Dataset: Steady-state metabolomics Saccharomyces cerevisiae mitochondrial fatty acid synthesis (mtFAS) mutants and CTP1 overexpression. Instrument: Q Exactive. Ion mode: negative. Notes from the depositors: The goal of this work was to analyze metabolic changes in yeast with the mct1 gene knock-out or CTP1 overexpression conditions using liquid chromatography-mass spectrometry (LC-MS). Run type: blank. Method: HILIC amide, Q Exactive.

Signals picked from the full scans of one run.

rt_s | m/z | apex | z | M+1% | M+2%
224 | 222.078 | 3.6e6 | - | - | -
224 | 208.063 | 3.3e6 | - | - | -
224 | 279.111 | 3.2e6 | - | - | -
224 | 250.084 | 3.1e6 | - | - | -
224 | 291.111 | 2.7e6 | - | - | -
224 | 209.058 | 2.4e6 | - | - | -
224 | 167.036 | 2.3e6 | - | - | -
224 | 173.066 | 2.1e6 | - | - | -
224 | 280.131 | 2.0e6 | - | - | -
224 | 215.069 | 1.9e6 | - | - | -
224 | 224.058 | 1.9e6 | - | - | -
224 | 262.084 | 1.9e6 | - | - | -
224 | 226.093 | 1.8e6 | - | - | -
224 | 221.058 | 1.7e6 | - | - | -
224 | 290.116 | 1.6e6 | - | - | -
224 | 197.047 | 1.6e6 | - | - | -
224 | 277.095 | 1.6e6 | - | - | -
224 | 224.069 | 1.4e6 | - | - | -
224 | 234.078 | 1.3e6 | - | - | -
224 | 265.084 | 1.3e6 | - | - | -
224 | 306.110 | 1.3e6 | - | - | -
224 | 318.122 | 1.3e6 | - | - | -
224 | 236.069 | 1.2e6 | - | - | -
224 | 247.073 | 1.1e6 | - | - | -
224 | 133.016 | 3.1e6 | - | - | -
224 | 102.010 | 3.1e6 | - | - | -
224 | 198.042 | 2.3e6 | - | - | -
224 | 142.016 | 1.8e6 | - | - | -
224 | 183.031 | 1.6e6 | - | - | -
224 | 184.026 | 1.2e6 | - | - | -
224 | 144.032 | 1.2e6 | - | - | -
224 | 157.016 | 1.2e6 | - | - | -
224 | 101.000 | 1.1e6 | - | - | -
224 | 186.042 | 3.1e6 | - | - | -
224 | 145.016 | 2.8e6 | - | - | -
224 | 174.042 | 2.6e6 | - | - | -
224 | 171.031 | 2.2e6 | - | - | -
224 | 189.042 | 2.0e6 | - | - | -
224 | 197.066 | 1.3e6 | - | - | -
224 | 163.026 | 1.3e6 | - | - | -
225 | 106.045 | 6.8e6 | - | - | -
225 | 106.078 | 1.2e6 | - | - | -
226 | 82.041 | 6.3e6 | - | - | -
226 | 82.030 | 6.1e6 | - | - | -
226 | 106.038 | 5.5e6 | - | - | -
226 | 133.057 | 1.3e6 | - | - | -
226 | 117.021 | 5.8e6 | - | - | -
226 | 106.038 | 5.6e6 | - | - | -
226 | 124.015 | 2.4e6 | - | - | -
226 | 130.029 | 2.0e6 | - | - | -
226 | 209.058 | 1.8e6 | - | - | -
226 | 135.040 | 1.7e6 | - | - | -
227 | 106.045 | 4.4e6 | - | - | -
227 | 81.046 | 5.3e6 | - | - | -
227 | 92.029 | 1.4e6 | - | - | -
228 | 162.079 | 5.4e6 | - | - | -
228 | 148.063 | 3.6e6 | - | - | -
228 | 197.047 | 1.6e6 | - | - | -
228 | 277.095 | 1.5e6 | - | - | -
228 | 292.131 | 1.5e6 | - | - | -
228 | 271.095 | 1.4e6 | - | - | -
228 | 198.086 | 1.3e6 | - | - | -
228 | 117.021 | 6.0e6 | - | - | -
228 | 106.038 | 5.2e6 | - | - | -
228 | 141.021 | 4.9e6 | - | - | -
228 | 199.074 | 4.7e6 | - | - | -
228 | 264.100 | 4.4e6 | - | - | -
228 | 238.085 | 3.8e6 | - | - | -
228 | 195.068 | 3.4e6 | - | - | -
228 | 241.084 | 3.2e6 | - | - | -
228 | 249.089 | 3.1e6 | - | - | -
228 | 255.100 | 3.0e6 | - | - | -
228 | 229.084 | 3.0e6 | - | - | -
228 | 197.058 | 2.9e6 | - | - | -
228 | 278.116 | 2.7e6 | - | - | -
228 | 174.042 | 2.6e6 | - | - | -
228 | 235.074 | 2.5e6 | - | - | -
228 | 267.100 | 2.5e6 | - | - | -
228 | 227.069 | 2.5e6 | - | - | -
228 | 276.100 | 2.4e6 | - | - | -
228 | 250.084 | 2.2e6 | - | - | -
228 | 167.036 | 2.0e6 | - | - | -
228 | 239.069 | 2.0e6 | - | - | -
228 | 209.058 | 2.0e6 | - | - | -
228 | 305.127 | 2.0e6 | - | - | -
228 | 268.095 | 2.0e6 | - | - | -
228 | 198.042 | 1.9e6 | - | - | -
228 | 226.085 | 1.9e6 | - | - | -
228 | 226.093 | 1.9e6 | - | - | -
228 | 168.032 | 1.8e6 | - | - | -
228 | 194.047 | 1.6e6 | - | - | -
228 | 280.095 | 1.6e6 | - | - | -
228 | 262.084 | 1.6e6 | - | - | -
228 | 224.058 | 1.4e6 | - | - | -
228 | 180.032 | 1.4e6 | - | - | -
228 | 183.042 | 1.4e6 | - | - | -
228 | 94.005 | 1.4e6 | - | - | -
228 | 296.126 | 1.3e6 | - | - | -
228 | 294.111 | 1.3e6 | - | - | -
228 | 169.040 | 1.3e6 | - | - | -
228 | 265.084 | 1.2e6 | - | - | -
228 | 266.079 | 1.1e6 | - | - | -
228 | 225.053 | 1.1e6 | - | - | -
229 | 266.116 | 3.5e6 | 1 | 20 | -
229 | 291.111 | 1.9e6 | - | - | -
229 | 265.120 | 1.5e6 | - | - | -
229 | 217.084 | 1.3e6 | - | - | -
229 | 270.111 | 1.3e6 | - | - | -
229 | 267.111 | 1.1e6 | - | - | -
229 | 344.137 | 1.1e6 | - | - | -
229 | 279.111 | 2.1e6 | - | - | -
229 | 253.121 | 1.9e6 | - | - | -
229 | 281.115 | 1.2e6 | - | - | -
229 | 163.099 | 1.1e6 | - | - | -
230 | 255.233 | 1.9e6 | - | - | -
230 | 238.110 | 1.3e6 | - | - | -
230 | 121.028 | 5.3e6 | - | - | -
230 | 132.040 | 5.1e6 | - | - | -
230 | 144.020 | 4.5e6 | - | - | -
230 | 102.010 | 3.6e6 | - | - | -
230 | 135.020 | 3.1e6 | - | - | -
230 | 221.058 | 1.8e6 | - | - | -
230 | 120.060 | 1.6e6 | - | - | -
230 | 180.032 | 1.6e6 | - | - | -
230 | 101.000 | 1.2e6 | - | - | -
230 | 109.005 | 1.1e6 | - | - | -
230 | 207.042 | 1.1e6 | - | - | -
230 | 108.021 | 6.2e6 | - | - | -
230 | 141.021 | 6.2e6 | - | - | -
230 | 118.005 | 4.7e6 | - | - | -
230 | 124.015 | 3.2e6 | - | - | -
230 | 145.016 | 2.8e6 | - | - | -
230 | 133.016 | 2.5e6 | - | - | -
230 | 114.010 | 2.4e6 | - | - | -
230 | 103.018 | 2.1e6 | - | - | -
230 | 80.002 | 1.5e6 | - | - | -
230 | 197.066 | 1.3e6 | - | - | -
230 | 131.013 | 1.3e6 | - | - | -
230 | 213.053 | 1.3e6 | - | - | -
230 | 215.077 | 1.1e6 | - | - | -
230 | 134.000 | 1.1e6 | - | - | -
231 | 82.030 | 5.7e6 | - | - | -
231 | 92.029 | 1.1e6 | - | - | -
233 | 82.041 | 5.5e6 | - | - | -
233 | 106.038 | 5.2e6 | - | - | -
233 | 134.895 | 2.3e6 | - | - | -
233 | 262.084 | 1.4e6 | - | - | -
234 | 82.030 | 5.1e6 | - | - | -
234 | 82.030 | 4.4e6 | - | - | -
234 | 106.005 | 1.3e6 | - | - | -
235 | 133.016 | 2.6e6 | - | - | -
236 | 82.041 | 6.6e6 | - | - | -
236 | 117.021 | 6.2e6 | - | - | -
236 | 108.021 | 5.9e6 | - | - | -
236 | 115.030 | 5.7e6 | - | - | -
236 | 200.058 | 5.7e6 | - | - | -
236 | 158.036 | 4.9e6 | - | - | -
236 | 104.026 | 3.9e6 | - | - | -
236 | 135.031 | 3.9e6 | - | - | -
236 | 181.052 | 3.8e6 | - | - | -
236 | 99.020 | 3.8e6 | - | - | -
236 | 224.094 | 3.4e6 | - | - | -
236 | 123.020 | 3.0e6 | - | - | -
236 | 197.083 | 2.9e6 | - | - | -
236 | 255.100 | 2.9e6 | - | - | -
236 | 146.047 | 2.9e6 | - | - | -
236 | 102.010 | 2.9e6 | - | - | -
236 | 133.060 | 2.8e6 | - | - | -
236 | 119.037 | 2.5e6 | - | - | -
236 | 77.014 | 2.5e6 | - | - | -
236 | 198.042 | 2.4e6 | - | - | -
236 | 97.005 | 2.3e6 | - | - | -
236 | 129.034 | 2.2e6 | - | - | -
236 | 154.041 | 2.1e6 | - | - | -
236 | 185.071 | 2.1e6 | - | - | -
236 | 203.058 | 2.0e6 | - | - | -
236 | 187.082 | 2.0e6 | - | - | -
236 | 176.058 | 2.0e6 | - | - | -
236 | 133.057 | 1.9e6 | - | - | -
236 | 101.000 | 1.6e6 | - | - | -
236 | 197.047 | 1.6e6 | - | - | -
236 | 165.042 | 1.4e6 | - | - | -
236 | 183.031 | 1.3e6 | - | - | -
236 | 136.056 | 1.1e6 | - | - | -
236 | 98.036 | 1.1e6 | - | - | -
236 | 144.032 | 1.1e6 | - | - | -
236 | 159.031 | 7.0e6 | - | - | -
236 | 170.047 | 7.0e6 | 1 | 8 | -
236 | 141.021 | 5.4e6 | - | - | -
236 | 144.044 | 4.2e6 | - | - | -
236 | 132.021 | 4.1e6 | - | - | -
236 | 199.063 | 3.6e6 | - | - | -
236 | 186.042 | 3.4e6 | - | - | -
236 | 144.020 | 3.2e6 | - | - | -
236 | 124.015 | 2.9e6 | - | - | -
236 | 174.042 | 2.5e6 | - | - | -
236 | 171.031 | 2.5e6 | - | - | -
236 | 197.058 | 2.4e6 | - | - | -
236 | 156.032 | 2.3e6 | - | - | -
236 | 250.085 | 2.2e6 | - | - | -
236 | 114.010 | 2.2e6 | - | - | -
236 | 136.015 | 2.1e6 | - | - | -
236 | 167.036 | 2.1e6 | - | - | -
236 | 103.018 | 1.9e6 | - | - | -
236 | 173.066 | 1.8e6 | - | - | -
236 | 168.032 | 1.8e6 | - | - | -
236 | 194.047 | 1.7e6 | - | - | -
236 | 140.026 | 1.6e6 | - | - | -
236 | 175.026 | 1.6e6 | - | - | -
236 | 209.058 | 1.6e6 | - | - | -
236 | 213.053 | 1.6e6 | - | - | -
236 | 169.040 | 1.5e6 | - | - | -
236 | 94.005 | 1.5e6 | - | - | -
236 | 180.032 | 1.4e6 | - | - | -
236 | 148.016 | 1.4e6 | - | - | -
236 | 185.058 | 1.4e6 | - | - | -
236 | 183.042 | 1.3e6 | - | - | -
236 | 224.058 | 1.3e6 | - | - | -
236 | 221.058 | 1.2e6 | - | - | -
236 | 224.069 | 1.2e6 | - | - | -
236 | 220.063 | 1.1e6 | - | - | -
237 | 162.042 | 1.4e6 | - | - | -
237 | 81.046 | 3.6e6 | - | - | -
237 | 151.099 | 1.1e6 | - | - | -
239 | 223.074 | 6.0e6 | - | - | -
239 | 117.021 | 5.8e6 | - | - | -
239 | 82.030 | 4.7e6 | - | - | -
239 | 141.021 | 4.7e6 | - | - | -
239 | 238.084 | 4.1e6 | - | - | -
239 | 199.074 | 4.1e6 | - | - | -
239 | 121.028 | 4.0e6 | - | - | -
239 | 264.100 | 4.0e6 | - | - | -
239 | 144.044 | 3.8e6 | - | - | -
239 | 185.047 | 3.4e6 | - | - | -
239 | 226.073 | 3.2e6 | - | - | -
239 | 118.005 | 3.1e6 | - | - | -
239 | 279.111 | 3.1e6 | - | - | -
239 | 212.058 | 3.1e6 | - | - | -
239 | 249.089 | 3.0e6 | - | - | -
239 | 144.020 | 2.9e6 | - | - | -
239 | 119.045 | 2.8e6 | - | - | -
239 | 102.010 | 2.7e6 | - | - | -
239 | 145.016 | 2.7e6 | - | - | -
239 | 186.042 | 2.6e6 | - | - | -
239 | 235.074 | 2.6e6 | - | - | -
239 | 174.042 | 2.6e6 | - | - | -
239 | 278.116 | 2.6e6 | - | - | -
239 | 250.084 | 2.5e6 | - | - | -
239 | 197.058 | 2.4e6 | - | - | -
239 | 253.084 | 2.4e6 | - | - | -
239 | 291.111 | 2.4e6 | - | - | -
239 | 191.058 | 2.4e6 | - | - | -
239 | 208.063 | 2.4e6 | - | - | -
239 | 167.036 | 2.3e6 | - | - | -
239 | 124.015 | 2.2e6 | - | - | -
239 | 305.127 | 2.2e6 | - | - | -
239 | 276.100 | 2.2e6 | - | - | -
239 | 268.095 | 2.1e6 | - | - | -
239 | 121.056 | 2.1e6 | - | - | -
239 | 114.010 | 2.1e6 | - | - | -
239 | 133.016 | 2.0e6 | - | - | -
239 | 303.111 | 1.9e6 | - | - | -
239 | 293.127 | 1.7e6 | - | - | -
239 | 317.126 | 1.7e6 | - | - | -
239 | 262.084 | 1.7e6 | - | - | -
239 | 168.032 | 1.7e6 | - | - | -
239 | 209.058 | 1.7e6 | - | - | -
239 | 140.026 | 1.7e6 | - | - | -
239 | 254.116 | 1.6e6 | - | - | -
239 | 215.069 | 1.6e6 | - | - | -
239 | 236.094 | 1.6e6 | - | - | -
239 | 226.093 | 1.5e6 | - | - | -
239 | 254.079 | 1.5e6 | - | - | -
239 | 180.032 | 1.5e6 | - | - | -
239 | 173.058 | 1.4e6 | - | - | -
239 | 277.095 | 1.4e6 | - | - | -
239 | 221.058 | 1.4e6 | - | - | -
239 | 194.047 | 1.3e6 | - | - | -
239 | 224.058 | 1.1e6 | - | - | -
239 | 184.026 | 1.1e6 | - | - | -
239 | 144.032 | 1.1e6 | - | - | -
239 | 207.042 | 1.1e6 | - | - | -
239 | 211.063 | 1.1e6 | - | - | -
239 | 108.034 | 1.6e6 | - | - | -
239 | 120.061 | 1.6e6 | - | - | -
239 | 206.068 | 1.2e6 | - | - | -
240 | 117.021 | 5.9e6 | - | - | -
240 | 108.021 | 5.8e6 | - | - | -
240 | 141.021 | 5.3e6 | - | - | -
240 | 121.028 | 4.9e6 | - | - | -
240 | 118.005 | 3.6e6 | - | - | -
240 | 124.015 | 2.7e6 | - | - | -
240 | 145.016 | 2.7e6 | - | - | -
240 | 97.005 | 2.2e6 | - | - | -
240 | 103.018 | 2.1e6 | - | - | -
240 | 101.000 | 1.2e6 | - | - | -
241 | 151.099 | 1.2e6 | - | - | -
242 | 202.110 | 1.4e6 | - | - | -
243 | 82.030 | 5.7e6 | - | - | -
244 | 106.038 | 5.1e6 | - | - | -
244 | 133.016 | 2.6e6 | - | - | -
244 | 221.058 | 1.7e6 | - | - | -
244 | 108.034 | 1.6e6 | - | - | -
244 | 185.058 | 1.4e6 | - | - | -
244 | 128.026 | 1.1e6 | - | - | -
244 | 108.021 | 6.8e6 | - | - | -
244 | 141.021 | 6.2e6 | - | - | -
244 | 121.028 | 5.6e6 | - | - | -
244 | 82.041 | 5.5e6 | - | - | -
244 | 104.026 | 5.0e6 | - | - | -
244 | 144.044 | 4.9e6 | - | - | -
244 | 132.021 | 4.4e6 | - | - | -
244 | 81.046 | 3.9e6 | - | - | -
244 | 144.020 | 3.8e6 | - | - | -
244 | 118.005 | 3.6e6 | - | - | -
244 | 124.015 | 3.3e6 | - | - | -
244 | 145.016 | 3.1e6 | - | - | -
244 | 146.047 | 3.1e6 | - | - | -
244 | 186.042 | 3.1e6 | - | - | -
244 | 97.005 | 3.0e6 | - | - | -
244 | 119.045 | 2.9e6 | - | - | -
244 | 102.010 | 2.9e6 | - | - | -
244 | 174.042 | 2.8e6 | - | - | -
244 | 198.042 | 2.5e6 | - | - | -
244 | 119.049 | 2.3e6 | - | - | -
244 | 103.018 | 2.2e6 | - | - | -
244 | 176.047 | 2.2e6 | - | - | -
244 | 156.032 | 2.1e6 | - | - | -
244 | 130.029 | 2.1e6 | - | - | -
244 | 136.015 | 1.8e6 | - | - | -
244 | 140.026 | 1.7e6 | - | - | -
244 | 123.031 | 1.6e6 | - | - | -
244 | 120.044 | 1.6e6 | - | - | -
244 | 94.005 | 1.4e6 | - | - | -
244 | 225.053 | 1.3e6 | - | - | -
244 | 169.040 | 1.3e6 | - | - | -
244 | 163.026 | 1.2e6 | - | - | -
244 | 92.029 | 1.1e6 | - | - | -
244 | 80.002 | 1.1e6 | - | - | -
244 | 108.048 | 1.1e6 | - | - | -
244 | 132.033 | 1.1e6 | - | - | -
245 | 141.021 | 6.2e6 | - | - | -
245 | 102.010 | 3.6e6 | - | - | -
245 | 183.042 | 1.6e6 | - | - | -
245 | 101.000 | 1.3e6 | - | - | -
245 | 281.248 | 1.1e6 | - | - | -
245 | 114.010 | 1.9e6 | - | - | -
245 | 330.122 | 1.1e6 | - | - | -
246 | 82.041 | 6.7e6 | - | - | -
246 | 82.030 | 6.1e6 | - | - | -
246 | 91.033 | 2.2e6 | - | - | -
247 | 106.045 | 4.9e6 | - | - | -
247 | 118.045 | 1.1e6 | - | - | -
248 | 82.030 | 4.4e6 | - | - | -
248 | 106.038 | 5.8e6 | - | - | -
248 | 106.005 | 1.5e6 | - | - | -
249 | 130.029 | 1.6e6 | - | - | -
249 | 117.021 | 5.7e6 | - | - | -
249 | 141.021 | 4.5e6 | - | - | -
249 | 146.047 | 3.4e6 | - | - | -
249 | 241.084 | 3.2e6 | - | - | -
249 | 186.042 | 3.1e6 | - | - | -
249 | 118.005 | 2.9e6 | - | - | -
249 | 97.005 | 2.9e6 | - | - | -
249 | 145.016 | 2.8e6 | - | - | -
249 | 227.069 | 2.7e6 | - | - | -
249 | 124.015 | 2.6e6 | - | - | -
249 | 102.010 | 2.5e6 | - | - | -
249 | 282.111 | 2.3e6 | - | - | -
249 | 279.111 | 2.3e6 | - | - | -
249 | 242.105 | 2.0e6 | - | - | -
249 | 171.031 | 2.0e6 | - | - | -
249 | 230.068 | 2.0e6 | - | - | -
249 | 209.058 | 1.9e6 | - | - | -
249 | 173.066 | 1.8e6 | - | - | -
249 | 262.084 | 1.8e6 | - | - | -
249 | 108.034 | 1.7e6 | - | - | -
249 | 294.111 | 1.7e6 | - | - | -
249 | 145.040 | 1.7e6 | - | - | -
249 | 183.031 | 1.7e6 | - | - | -
249 | 211.082 | 1.5e6 | - | - | -
249 | 265.084 | 1.4e6 | - | - | -
249 | 197.066 | 1.4e6 | - | - | -
249 | 118.045 | 1.4e6 | - | - | -
249 | 229.073 | 1.3e6 | - | - | -
249 | 236.069 | 1.3e6 | - | - | -
249 | 140.026 | 1.3e6 | - | - | -
249 | 224.069 | 1.1e6 | - | - | -
249 | 103.018 | 1.1e6 | - | - | -
249 | 183.051 | 1.1e6 | - | - | -
249 | 123.040 | 1.1e6 | - | - | -
249 | 121.028 | 3.9e6 | - | - | -
249 | 221.058 | 1.4e6 | - | - | -
249 | 238.093 | 1.1e6 | - | - | -
250 | 283.264 | 1.8e6 | - | - | -
251 | 82.041 | 5.9e6 | - | - | -
251 | 238.085 | 4.4e6 | - | - | -
251 | 276.100 | 2.2e6 | - | - | -
251 | 235.074 | 2.1e6 | - | - | -
251 | 226.085 | 2.0e6 | - | - | -
